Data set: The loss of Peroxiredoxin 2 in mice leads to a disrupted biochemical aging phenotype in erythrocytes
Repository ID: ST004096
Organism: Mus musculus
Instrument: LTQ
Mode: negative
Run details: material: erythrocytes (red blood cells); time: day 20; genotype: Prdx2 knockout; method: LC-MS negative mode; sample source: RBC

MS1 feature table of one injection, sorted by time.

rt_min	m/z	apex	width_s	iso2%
6.27	882.0	5.8e3	10	-
6.27	736.5	5.5e3	3	-
6.27	554.6	5.0e3	6	-
6.27	412.7	4.8e3	3	-
6.27	746.5	4.3e3	2	-
6.27	805.4	4.2e3	2	-
6.27	275.2	4.2e3	6	-
6.27	505.2	3.8e3	7	-
6.27	706.4	3.7e3	3	-
6.27	472.5	3.4e3	2	-
6.27	622.5	3.2e3	3	-
6.27	681.8	3.0e3	6	-
6.27	246.1	2.9e3	31	-
6.27	493.7	2.8e3	3	-
6.27	508.5	2.2e3	3	-
6.27	748.3	2.1e3	3	-
6.27	342.7	6.0e3	4	-
6.27	369.2	5.8e3	4	-
6.27	340.5	5.7e3	3	-
6.27	804.4	5.1e3	3	-
6.27	294.2	4.9e3	3	-
6.27	407.4	4.5e3	1	-
6.27	849.0	4.2e3	3	-
6.27	274.5	3.9e3	5	-
6.27	341.6	3.6e3	5	-
6.27	310.3	3.6e3	3	-
6.27	435.2	2.9e3	3	-
6.27	894.2	2.5e3	2	-
6.27	583.8	2.5e3	6	-
6.28	822.6	4.8e3	2	-
6.28	846.9	4.6e3	4	-
6.28	236.3	4.3e3	5	-
6.28	629.1	3.5e3	3	-
6.28	442.2	3.3e3	6	-
6.28	376.9	2.7e3	4	-
6.28	923.9	2.5e3	3	-
6.28	336.2	2.1e3	2	-
6.29	380.4	4.7e3	6	-
6.29	322.6	4.0e3	4	-
6.30	414.8	3.4e3	4	-
6.30	250.8	9.8e3	11	-
6.30	266.3	4.9e3	2	-
6.30	384.6	3.8e3	5	-
6.30	807.8	3.2e3	2	-
6.30	422.9	2.2e3	4	-
6.31	334.6	8.2e3	4	-
6.31	312.4	5.5e3	13	-
6.31	440.7	5.5e3	3	-
6.31	356.1	4.6e3	7	-
6.31	429.3	4.1e3	3	-
6.31	350.4	2.9e3	4	-
6.31	382.1	2.8e3	3	-
6.31	485.3	2.5e3	2	-
6.31	469.8	1.9e3	3	-
6.31	640.5	1.3e3	6	-
6.32	445.9	3.0e3	6	-
6.32	476.5	2.7e3	3	-
6.32	394.1	2.5e3	3	-
6.32	450.0	2.4e3	2	-
6.32	438.4	2.3e3	6	-
6.32	376.1	2.2e3	3	-
6.32	854.7	2.1e3	3	-
6.32	780.4	1.6e3	4	-
6.32	140.3	5.3e3	4	-
6.32	440.5	4.7e3	3	-
6.32	325.5	4.4e3	9	-
6.32	222.1	3.6e3	11	-
6.32	358.3	3.5e3	2	-
6.32	110.2	2.6e3	12	-
6.32	509.5	2.5e3	3	-
6.32	430.0	2.4e3	3	-
6.32	397.6	2.3e3	7	-
6.32	612.7	2.2e3	5	-
6.32	383.0	1.9e3	3	-
6.32	608.0	1.8e3	3	-
6.32	471.0	1.7e3	3	-
6.32	614.5	1.3e3	3	-
6.32	522.6	1.3e3	7	-
6.33	400.8	6.6e3	7	-
6.33	296.4	6.3e3	11	-
6.33	233.2	5.1e3	6	-
6.33	378.4	4.4e3	8	-
6.33	469.0	4.3e3	1	-
6.33	204.1	3.4e3	13	-
6.33	444.9	3.2e3	5	-
6.33	568.0	2.5e3	2	-
6.33	477.7	2.1e3	4	-
6.33	458.3	1.8e3	6	-
6.33	360.7	1.7e3	4	-
6.33	665.4	1.5e3	5	-
6.34	398.6	6.7e3	4	-
6.34	245.1	6.2e3	10	-
6.34	220.3	5.2e3	5	-
6.34	377.1	3.7e3	4	-
6.34	370.8	3.4e3	2	-
6.34	288.7	3.2e3	4	-
6.34	502.6	2.7e3	4	-
6.34	374.0	2.7e3	5	-
6.34	426.7	2.4e3	3	-
6.34	471.9	2.4e3	4	-
6.34	448.6	2.2e3	3	-
6.34	585.5	2.2e3	4	-
6.34	369.6	2.1e3	3	-
6.34	900.7	1.7e3	4	-
6.34	586.5	1.6e3	2	-
6.35	136.1	1.2e4	8	-
6.35	327.3	9.5e3	2	-
6.35	206.2	5.7e3	6	-
6.35	261.2	4.2e3	8	-
6.35	402.8	4.1e3	5	-
6.35	447.6	3.7e3	1	-
6.35	484.6	3.4e3	4	-
6.35	525.6	2.4e3	4	-
6.35	422.0	2.4e3	2	-
6.35	413.1	2.1e3	6	-
6.35	459.0	1.8e3	8	-
6.35	682.8	1.5e3	3	-
6.35	579.5	1.3e3	2	-
6.35	581.7	1.3e3	2	-
6.35	356.7	7.5e3	8	-
6.35	251.5	4.7e3	3	-
6.35	441.7	4.3e3	3	-
6.35	379.2	4.1e3	7	-
6.35	371.5	3.7e3	2	-
6.35	524.6	2.7e3	5	-
6.35	388.0	2.6e3	6	-
6.35	443.8	2.3e3	6	-
6.35	306.3	2.2e3	5	-
6.35	369.2	2.2e3	6	-
6.35	843.1	1.9e3	6	-
6.35	424.4	1.9e3	5	-
6.35	661.5	1.7e3	3	-
6.35	434.5	1.7e3	5	-
6.35	467.4	1.6e3	4	-
6.35	475.7	1.6e3	5	-
6.35	505.9	1.4e3	4	-
6.35	431.5	1.3e3	4	-
6.36	329.5	5.8e3	6	-
6.36	302.3	5.8e3	5	-
6.36	216.3	3.8e3	7	-
6.36	386.5	3.6e3	5	-
6.36	341.5	3.0e3	4	-
6.36	335.5	2.6e3	3	-
6.36	573.4	2.2e3	2	-
6.36	236.2	2.2e3	7	-
6.36	497.2	1.8e3	4	-
6.36	420.8	1.7e3	6	-
6.36	405.2	1.7e3	4	-
6.36	460.2	1.5e3	4	-
6.36	609.7	1.3e3	2	-
6.37	337.5	3.1e3	8	-
6.37	513.3	1.4e3	2	-
6.37	273.0	6.4e3	7	-
6.37	363.3	5.2e3	19	-
6.37	130.2	4.9e3	26	-
6.37	416.6	2.8e3	3	-
6.37	427.1	2.8e3	3	-
6.37	359.3	2.8e3	4	-
6.37	395.7	2.5e3	3	-
6.37	287.4	2.5e3	7	-
6.37	488.4	2.4e3	2	-
6.37	263.2	2.4e3	10	-
6.37	404.0	2.2e3	4	-
6.37	671.8	1.8e3	3	-
6.37	507.8	1.7e3	3	-
6.37	670.4	1.6e3	2	-
6.37	275.7	1.4e3	3	-
6.37	565.2	1.3e3	3	-
6.38	259.0	9.0e3	6	-
6.38	417.2	3.9e3	6	-
6.38	156.2	3.8e3	13	-
6.38	564.6	3.5e3	5	-
6.38	426.2	3.4e3	3	-
6.38	260.1	3.0e3	8	-
6.38	340.7	3.0e3	3	-
6.38	482.0	2.2e3	3	-
6.38	482.8	2.2e3	7	-
6.38	474.8	2.0e3	8	-
6.38	501.9	2.0e3	4	-
6.38	346.9	1.6e3	3	-
6.38	449.7	1.6e3	3	-
6.38	627.3	1.4e3	3	-
6.39	272.5	5.4e3	10	-
6.39	258.3	4.0e3	7	-
6.39	362.6	2.9e3	5	-
6.39	412.4	2.7e3	4	-
6.39	496.9	2.5e3	5	-
6.39	435.6	1.8e3	10	-
6.39	385.5	1.8e3	5	-
6.39	500.9	1.6e3	3	-
6.39	446.8	1.5e3	3	-
6.39	350.7	3.4e3	3	-
6.39	324.4	2.7e3	7	-
6.39	430.6	2.3e3	7	-
6.39	487.9	2.1e3	2	-
6.39	392.4	1.9e3	7	-
6.39	851.5	1.8e3	3	-
6.39	504.6	1.7e3	5	-
6.39	384.4	1.6e3	3	-
6.39	559.7	1.6e3	3	-
